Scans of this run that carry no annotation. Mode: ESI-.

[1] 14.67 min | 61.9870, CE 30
mz:61.987 int:100

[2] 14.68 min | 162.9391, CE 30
mz:61.987 int:100

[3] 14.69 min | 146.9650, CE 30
mz:61.987 int:100

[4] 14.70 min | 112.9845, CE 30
mz:68.015 int:91,
mz:85.224 int:90,
mz:99.043 int:100

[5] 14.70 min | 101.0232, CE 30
mz:73.028 int:100

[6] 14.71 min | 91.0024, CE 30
mz:91.029 int:100

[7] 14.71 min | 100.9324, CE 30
mz:73.028 int:2,
mz:100.932 int:100

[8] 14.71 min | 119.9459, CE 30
mz:61.987 int:100

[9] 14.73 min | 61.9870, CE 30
mz:61.987 int:100

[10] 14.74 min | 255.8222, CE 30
mz:219.845 int:100

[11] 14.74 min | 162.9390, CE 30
mz:61.987 int:100,
mz:116.920 int:5

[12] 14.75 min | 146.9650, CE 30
mz:61.987 int:100

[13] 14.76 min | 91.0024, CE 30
mz:73.090 int:100,
mz:85.230 int:91

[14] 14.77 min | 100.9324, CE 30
mz:59.013 int:2,
mz:73.028 int:2,
mz:100.932 int:100

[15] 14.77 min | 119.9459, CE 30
mz:61.987 int:100

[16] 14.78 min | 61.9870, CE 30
mz:61.987 int:100

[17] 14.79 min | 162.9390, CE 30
mz:61.987 int:100

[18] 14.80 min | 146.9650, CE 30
mz:61.987 int:100

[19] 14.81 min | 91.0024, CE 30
mz:84.382 int:100

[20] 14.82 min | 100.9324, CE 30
mz:59.012 int:1,
mz:72.078 int:1,
mz:92.945 int:1,
mz:100.932 int:100

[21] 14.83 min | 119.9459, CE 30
mz:61.987 int:100

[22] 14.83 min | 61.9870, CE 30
mz:61.987 int:100

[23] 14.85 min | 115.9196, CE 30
mz:59.185 int:49,
mz:61.746 int:48,
mz:81.301 int:52,
mz:105.807 int:50,
mz:115.919 int:100

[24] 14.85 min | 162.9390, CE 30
mz:61.987 int:100

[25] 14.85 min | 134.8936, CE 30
mz:134.864 int:37,
mz:134.894 int:100

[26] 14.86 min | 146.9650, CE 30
mz:61.987 int:100

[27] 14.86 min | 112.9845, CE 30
mz:68.994 int:100,
mz:81.792 int:51,
mz:88.306 int:50

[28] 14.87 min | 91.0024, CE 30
mz:60.794 int:88,
mz:65.523 int:100

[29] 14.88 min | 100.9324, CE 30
mz:73.028 int:2,
mz:100.932 int:100

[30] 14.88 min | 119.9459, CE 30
mz:61.987 int:100

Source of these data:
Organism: Arabidopsis thaliana
Mass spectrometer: Thermo Q Exactive HF hybrid Orbitrap
Preparation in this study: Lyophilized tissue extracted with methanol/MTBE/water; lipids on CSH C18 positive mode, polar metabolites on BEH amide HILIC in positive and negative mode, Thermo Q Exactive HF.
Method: HILIC amide, negative mode
Material: plant tissue
Study: Arabidopsis Nit1 knockout metabolomics
